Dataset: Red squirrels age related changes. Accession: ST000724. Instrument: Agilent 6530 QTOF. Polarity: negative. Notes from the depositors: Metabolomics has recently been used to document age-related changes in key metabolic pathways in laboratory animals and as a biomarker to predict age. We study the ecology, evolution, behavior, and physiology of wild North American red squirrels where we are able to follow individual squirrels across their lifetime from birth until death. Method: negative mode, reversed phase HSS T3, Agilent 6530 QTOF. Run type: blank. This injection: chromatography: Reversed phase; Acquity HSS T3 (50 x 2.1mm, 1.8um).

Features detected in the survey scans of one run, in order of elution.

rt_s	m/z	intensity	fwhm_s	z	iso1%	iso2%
1414	893.547	1.5e3	8	-	-	-
1414	591.463	2.0e3	8	1	43	-
1415	731.533	2.4e3	4	-	-	-
1415	761.544	2.1e3	4	-	-	-
1415	836.556	3.6e3	4	1	56	49
1415	505.426	2.5e3	8	1	42	-
1415	982.556	1.9e3	4	1	69	-
1415	904.550	1.3e3	4	1	64	-
1416	555.442	3.8e3	11	1	45	12
1416	914.574	3.6e3	4	1	60	-
1416	982.566	1.9e3	4	-	-	-
1416	758.537	1.6e3	7	1	61	-
1416	138.894	1.3e3	14	-	-	-
1416	437.363	3.1e3	4	1	29	-
1416	551.466	2.5e3	6	-	-	-
1416	479.283	2.3e3	9	-	-	-
1416	595.484	1.3e3	4	1	38	-
1417	497.340	2.1e3	4	-	-	-
1417	768.538	1.9e3	4	-	-	-
1417	164.925	1.7e3	34	-	-	-
1417	461.363	1.3e3	3	-	-	-
1417	636.459	2.1e3	4	1	41	-
1417	207.924	1.8e3	17	-	-	-
1418	667.471	4.2e3	4	1	34	40
1418	894.581	3.1e3	6	1	54	-
1419	870.586	5.2e3	11	1	56	-
1419	677.500	3.7e3	3	1	40	-
1419	607.425	1.8e3	3	1	51	-
1419	923.501	2.7e3	5	1	43	-
1419	913.481	1.4e3	5	-	-	-
1420	855.513	6.5e3	5	1	54	-
1420	742.547	3.0e3	4	1	49	27
1420	779.498	2.3e3	4	1	54	-
1420	917.492	1.9e3	4	1	47	-
1420	379.282	1.9e3	3	-	-	-
1420	440.224	1.8e3	3	-	-	-
1420	782.533	1.7e3	5	1	44	32
1420	484.252	5.4e3	4	1	34	-
1420	777.494	5.4e3	5	-	-	-
1420	849.494	2.5e3	4	1	51	22
1420	845.486	2.4e3	4	-	-	-
1420	805.490	2.0e3	5	-	-	-
1420	459.231	1.3e3	4	-	-	-
1421	531.438	2.2e3	7	-	-	-
1422	173.958	3.3e3	32	-	-	-
1422	531.442	2.1e3	15	1	50	-
1423	723.504	1.5e3	4	-	-	-
1423	938.575	1.3e3	10	1	69	-
1424	337.311	4.8e3	3	-	-	-
1424	704.433	2.0e3	11	1	48	-
1424	510.266	1.8e3	2	-	-	-
1425	579.480	1.7e3	4	-	-	-
1425	762.562	1.4e3	9	1	49	-
1425	803.511	5.6e3	5	1	52	47
1425	949.514	2.6e3	6	1	58	-
1425	730.546	2.1e3	3	1	63	-
1426	857.520	8.5e3	35	-	-	-
1426	881.525	6.6e3	5	1	51	26
1426	875.510	2.7e3	5	1	58	26
1426	831.497	2.3e3	5	-	-	-
1426	943.498	1.7e3	7	-	-	-
1426	891.525	4.6e3	62	-	-	-
1426	977.765	2.3e3	7	1	70	31
1426	701.497	1.5e3	10	1	52	33
1427	832.511	1.3e3	6	-	-	-
1427	860.608	6.1e3	3	-	-	-
1427	974.604	5.4e3	4	1	57	23
1427	620.294	3.2e3	32	1	30	-
1428	858.523	4.3e3	42	-	-	-
1428	818.554	4.1e3	3	1	51	24
1428	964.572	1.7e3	5	-	-	-
1428	765.574	3.0e3	3	-	-	-
1428	653.497	1.9e3	5	1	43	-
1428	766.561	1.7e3	3	-	-	-
1428	967.735	1.6e3	25	1	68	49
1429	684.407	6.6e3	7	1	54	21
1429	595.290	4.7e3	32	1	35	-
1429	621.437	4.7e3	4	1	40	11
1429	579.446	4.0e3	5	1	41	15
1429	611.409	3.4e3	4	1	28	41
1429	643.472	2.5e3	4	1	36	41
1429	698.387	2.2e3	7	1	57	29
1429	647.429	1.3e3	5	-	-	-
1429	619.290	9.2e3	32	-	-	-
1429	659.385	1.5e3	9	1	60	-
1430	750.530	8.0e3	3	1	48	44
1430	760.559	7.9e3	4	1	45	-
1430	714.549	2.1e3	5	1	53	-
1430	749.521	1.5e3	4	-	-	-
1430	789.532	1.3e3	3	-	-	-
1430	721.551	4.1e3	4	1	45	-
1430	871.581	2.6e3	5	-	-	-
1431	931.519	2.4e3	23	1	50	-
1431	864.532	1.3e3	3	-	-	-
1432	869.528	4.7e3	4	-	-	-
1432	822.530	3.7e3	4	1	53	24
1432	937.514	2.1e3	4	-	-	-
1432	736.548	1.9e3	3	-	-	-
1432	487.306	1.4e3	40	1	33	-
1432	763.557	4.7e3	4	1	47	-
1432	791.513	3.5e3	4	1	47	49
1432	859.521	3.0e3	11	-	-	-
1432	439.378	2.9e3	3	1	30	-
1432	863.549	2.7e3	7	-	-	-
1432	831.543	1.4e3	3	1	58	-
1433	173.956	3.0e3	4	-	-	-
1433	607.427	2.3e3	3	1	42	-
1433	761.544	2.3e3	4	-	-	-
1433	597.398	1.6e3	3	-	-	-
1433	771.566	7.6e3	5	1	55	17
1433	134.864	2.6e3	30	-	-	-
1433	579.453	2.0e3	3	-	-	-
1434	839.550	2.5e3	5	1	52	-
1434	363.328	1.9e3	5	-	-	-
1434	119.908	3.9e3	17	-	-	-
1434	102.951	2.1e3	22	-	-	-
1434	165.895	2.0e3	16	-	-	-
1435	163.898	5.1e3	16	-	-	-
1435	669.487	4.6e3	4	1	41	42
1435	679.515	3.1e3	6	1	57	-
1435	661.436	2.5e3	25	-	-	-
1435	788.508	1.9e3	4	1	61	50
1435	153.868	1.9e3	11	-	-	-
1435	934.510	1.3e3	5	1	82	-
1435	129.936	4.3e3	15	-	-	-
1435	866.519	2.9e3	4	1	52	-
1435	132.868	2.8e3	62	-	-	-
1435	327.185	2.3e3	17	-	-	-
1436	826.553	1.3e3	2	-	-	-
1436	174.956	4.6e3	52	-	-	-
1436	205.839	1.3e3	9	-	-	-
1437	555.464	2.5e3	3	1	36	-
1437	180.972	1.8e3	53	-	-	-
1437	544.450	7.5e3	3	1	42	35
1437	842.516	7.2e3	4	1	49	-
1437	764.502	6.2e3	3	1	42	42
1437	554.479	6.0e3	3	-	-	-
1437	910.506	2.6e3	5	1	57	26
1437	207.923	2.0e3	16	-	-	-
1437	978.492	1.6e3	5	1	47	33
1438	812.549	4.3e3	4	1	51	-
1438	830.510	3.7e3	3	1	69	75
1438	248.961	3.3e3	60	-	-	-
1438	155.866	1.3e3	15	-	-	-
1439	848.545	4.5e3	10	1	64	-
1439	901.508	1.4e3	14	-	-	-
1439	759.566	5.0e3	5	1	41	21
1439	481.330	2.1e3	16	-	-	-
1439	827.551	1.6e3	5	1	73	-
1439	477.303	1.4e3	7	-	-	-
1440	917.538	1.3e3	10	-	-	-
1440	352.918	1.4e3	7	-	-	-
1440	162.839	1.3e3	10	-	-	-
1440	283.263	1.3e3	13	-	-	-
1441	686.421	1.6e3	6	1	61	-
1441	159.946	1.3e3	31	-	-	-
1442	814.517	2.8e3	4	-	-	-
1442	203.972	2.4e3	16	1	23	-
1442	960.517	2.0e3	4	1	40	-
1442	882.508	1.4e3	4	-	-	-
1442	173.958	4.1e3	10	-	-	-
1442	362.946	3.3e3	15	1	33	-
1442	383.352	1.3e3	3	-	-	-
1443	868.533	5.9e3	3	1	48	-
1443	790.518	5.0e3	3	1	51	44
1443	173.925	4.8e3	31	-	-	-
1443	559.473	3.8e3	17	1	55	12
1443	951.524	1.9e3	6	1	47	-
1443	936.518	1.9e3	3	1	66	-
1443	883.539	5.5e3	4	1	54	-
1443	873.518	1.9e3	11	-	-	-
1443	874.540	1.7e3	3	1	70	-
1443	803.546	1.4e3	4	-	-	-
1444	805.528	4.3e3	8	1	47	48
1444	570.467	3.1e3	3	1	49	44
1444	877.526	2.3e3	8	1	54	-
1444	703.515	1.8e3	7	1	56	-
1444	507.273	1.6e3	14	1	35	-
1444	742.538	1.6e3	6	1	42	-
1444	820.571	1.5e3	3	-	-	-
1445	661.406	2.7e3	4	1	41	37
1445	820.566	1.4e3	5	-	-	-
1445	687.543	2.8e3	5	1	45	-
1445	770.577	1.9e3	5	-	-	-
1445	836.537	1.6e3	7	-	-	-
1445	771.562	1.4e3	2	-	-	-
1446	741.539	2.0e3	6	-	-	-
1447	834.522	7.1e3	24	1	35	-
1447	736.495	3.0e3	3	-	-	-
1447	786.511	1.6e3	4	1	75	-
1448	892.532	6.7e3	5	1	53	-
1448	814.520	4.7e3	5	-	-	-
1448	874.555	2.7e3	5	1	64	-
1448	982.747	2.2e3	5	1	63	24
1448	659.385	1.3e3	8	-	-	-
1448	386.237	1.3e3	26	-	-	-
1449	802.546	4.7e3	6	-	-	-
1449	600.521	2.4e3	5	1	48	-
1449	791.530	2.1e3	4	-	-	-
1449	960.519	1.3e3	5	1	56	-
